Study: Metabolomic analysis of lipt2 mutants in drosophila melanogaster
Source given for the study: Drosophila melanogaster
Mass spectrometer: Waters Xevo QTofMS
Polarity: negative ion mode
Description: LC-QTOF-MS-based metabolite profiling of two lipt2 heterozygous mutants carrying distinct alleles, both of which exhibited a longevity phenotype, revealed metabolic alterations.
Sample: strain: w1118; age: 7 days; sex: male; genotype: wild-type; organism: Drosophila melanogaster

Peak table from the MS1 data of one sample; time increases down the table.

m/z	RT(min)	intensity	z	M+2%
118.919	0.22	2.3e1	-	-
201.028	0.33	5.6e2	1	16
187.012	0.33	1.0e2	-	-
269.016	0.33	3.0e1	-	-
127.003	0.35	1.3e2	-	-
299.006	0.35	1.3e2	-	-
283.032	0.35	1.1e2	1	-
141.018	0.36	1.1e3	1	2
156.992	0.36	1.0e3	-	-
142.976	0.36	1.3e2	-	-
238.994	0.36	8.7e1	-	-
434.954	0.36	8.6e1	-	-
396.981	0.36	7.6e1	-	-
494.959	0.36	7.5e1	-	-
254.970	0.36	6.0e1	-	-
418.975	0.36	5.8e1	-	-
614.944	0.36	3.8e1	-	-
305.025	0.36	2.3e1	-	-
158.992	0.37	9.5e1	-	-
173.106	0.37	7.2e1	-	-
255.111	0.37	1.9e1	-	-
236.067	0.38	1.6e2	-	-
154.063	0.39	8.7e2	1	-
155.064	0.39	7.8e1	-	-
152.084	0.40	7.7e2	1	-
110.073	0.40	8.4e1	-	-
145.063	0.43	5.7e2	1	-
88.042	0.43	1.6e2	-	-
325.128	0.43	1.4e2	-	-
104.036	0.43	1.1e2	-	-
131.044	0.43	7.4e1	-	-
214.052	0.43	6.8e1	-	-
284.101	0.43	6.6e1	-	-
268.106	0.43	6.4e1	-	-
74.026	0.43	2.3e1	-	-
124.008	0.44	1.3e3	1	5
179.057	0.44	5.5e2	1	-
101.025	0.44	1.1e2	-	-
89.025	0.44	1.0e2	-	-
151.062	0.44	8.4e1	-	-
113.026	0.44	7.8e1	-	-
118.052	0.44	6.8e1	-	-
119.037	0.44	6.4e1	-	-
466.127	0.45	6.9e2	1	9
430.157	0.45	1.0e2	-	-
808.251	0.45	9.9e1	-	-
71.015	0.45	9.3e1	-	-
304.070	0.45	7.5e1	-	-
239.077	0.45	6.2e1	-	-
446.153	0.45	4.4e1	-	-
809.235	0.45	3.9e1	-	-
181.072	0.45	3.4e1	-	-
843.231	0.45	3.2e1	-	-
376.104	0.46	1.1e3	1	5
401.133	0.46	5.4e2	1	5
718.224	0.46	4.4e2	1	10
487.185	0.46	1.7e2	-	-
456.173	0.46	9.8e1	-	-
341.114	0.46	9.7e1	-	-
387.118	0.46	9.4e1	1	-
164.040	0.46	9.3e1	-	-
161.047	0.46	5.6e1	-	-
753.224	0.46	4.6e1	-	-
344.107	0.46	4.2e1	-	-
416.144	0.46	1.9e1	-	-
114.057	0.47	4.1e2	1	-
506.151	0.47	4.2e1	-	-
297.126	0.49	3.6e1	-	-
584.204	0.50	4.6e1	1	-
570.198	0.50	1.9e1	-	-
99.012	0.50	1.7e1	-	-
700.193	0.50	1.7e1	-	-
666.223	0.50	1.7e1	-	-
168.045	0.51	1.7e2	-	-
482.129	0.51	1.0e2	-	-
665.206	0.51	4.7e1	-	-
226.997	0.51	2.0e1	-	-
173.007	0.51	2.0e1	-	-
140.013	0.52	3.4e2	-	-
78.960	0.52	7.3e1	-	-
116.073	0.52	5.5e1	-	-
323.079	0.52	5.2e1	-	-
281.032	0.52	2.7e1	-	-
242.082	0.54	2.1e2	1	-
228.066	0.54	5.9e1	-	-
215.118	0.54	4.2e1	-	-
228.063	0.57	5.2e1	-	-
148.044	0.60	6.4e1	-	-
141.017	0.61	1.2e2	-	-
156.991	0.61	5.8e1	-	-
127.002	0.67	3.6e1	-	-
146.081	0.70	2.7e1	-	-
181.066	0.70	2.1e1	-	-
180.067	0.71	1.8e2	-	-
217.005	0.72	7.4e1	-	-
401.134	0.72	1.6e1	-	-
202.990	0.73	2.4e1	-	-
253.072	0.80	7.1e2	1	-
507.152	0.80	1.9e2	1	-
529.128	0.80	2.6e1	-	-
130.088	0.81	1.3e2	1	-
275.053	0.81	3.7e1	-	-
78.960	0.81	3.1e1	-	-
761.231	0.81	2.8e1	-	-
102.056	0.86	6.8e1	-	-
400.124	0.86	6.5e1	-	-
146.046	0.87	1.9e3	1	2
128.035	0.87	2.1e2	1	-
146.261	0.87	4.2e1	-	-
315.084	0.87	3.8e1	-	-
132.030	0.88	7.7e2	-	-
88.041	0.88	5.7e1	-	-
301.066	0.88	3.2e1	-	-
333.061	0.89	5.6e1	-	-
115.003	0.91	2.6e1	-	-
118.918	0.92	2.1e1	-	-
202.991	0.97	1.6e1	-	-
127.001	0.99	2.6e1	-	-
112.987	0.99	1.7e1	-	-
71.014	1.01	1.5e1	-	-
149.046	1.02	2.0e1	-	-
195.050	1.04	4.8e3	-	-
196.058	1.04	4.6e2	-	-
391.111	1.04	3.7e2	1	-
197.057	1.04	1.4e2	-	-
129.020	1.04	1.1e2	-	-
177.041	1.04	4.1e1	-	-
165.046	1.04	2.5e1	-	-
98.973	1.04	1.6e1	-	-
96.970	1.06	1.0e3	-	-
176.937	1.06	2.2e2	-	-
78.960	1.06	1.4e2	-	-
292.925	1.06	9.5e1	-	-
390.902	1.06	3.0e1	-	-
135.033	1.06	2.5e1	-	-
183.018	1.07	2.3e2	-	-
167.023	1.07	1.2e2	-	-
132.948	1.08	1.3e2	-	-
70.948	1.08	5.2e1	-	-
134.944	1.08	4.1e1	-	-
200.103	1.08	3.3e1	-	-
202.097	1.08	2.6e1	-	-
315.016	1.08	2.2e1	-	-
72.944	1.09	5.7e1	-	-
357.000	1.14	3.6e1	-	-
135.030	1.15	2.8e1	-	-
455.084	1.15	2.3e1	-	-
259.024	1.16	2.4e2	1	4
387.081	1.16	3.5e1	-	-
270.987	1.16	2.3e1	-	-
99.011	1.17	1.4e2	-	-
85.030	1.17	1.9e1	-	-
173.010	1.19	1.9e2	1	-
175.026	1.19	6.1e1	-	-
112.989	1.19	5.5e1	-	-
226.997	1.20	7.9e2	1	40
99.009	1.20	1.4e2	-	-
191.022	1.20	9.8e1	-	-
208.989	1.20	8.5e1	1	32
111.010	1.20	4.6e1	-	-
142.999	1.21	3.0e1	-	-
260.024	1.26	1.8e1	-	-
267.073	1.27	5.2e1	-	-
286.059	1.27	4.7e1	-	-
270.947	1.28	9.6e1	-	-
116.895	1.28	1.8e1	-	-
80.920	1.29	8.3e1	-	-
78.920	1.29	6.8e1	-	-
289.998	1.29	6.5e1	-	-
291.999	1.29	4.1e1	-	-
160.846	1.29	3.4e1	-	-
158.849	1.29	1.8e1	-	-
114.899	1.29	1.6e1	-	-
171.008	1.30	7.2e2	1	-
78.961	1.30	5.6e1	-	-
431.037	1.30	2.3e1	-	-
103.004	1.30	1.8e1	-	-
193.036	1.31	1.2e2	1	-
217.007	1.35	6.8e1	-	-
152.993	1.37	1.7e1	-	-
119.035	1.40	2.5e1	-	-
202.991	1.40	2.3e1	-	-
156.996	1.41	4.4e1	-	-
119.038	1.41	2.5e1	-	-
89.025	1.42	2.6e2	1	-
202.987	1.53	1.8e1	-	-
118.919	1.57	5.9e1	-	-
174.100	1.58	5.7e2	-	-
164.073	1.59	6.6e1	1	-
96.970	1.59	4.8e1	-	-
173.097	1.59	3.9e1	-	-
168.988	1.59	2.9e1	-	-
168.993	1.61	2.9e1	-	-
129.024	1.63	1.5e1	-	-
202.991	1.69	2.9e1	-	-
119.036	1.70	2.5e1	-	-
217.005	1.71	7.4e1	-	-
127.002	1.73	5.2e1	-	-
112.986	1.77	1.9e1	-	-
118.919	1.78	2.6e1	-	-
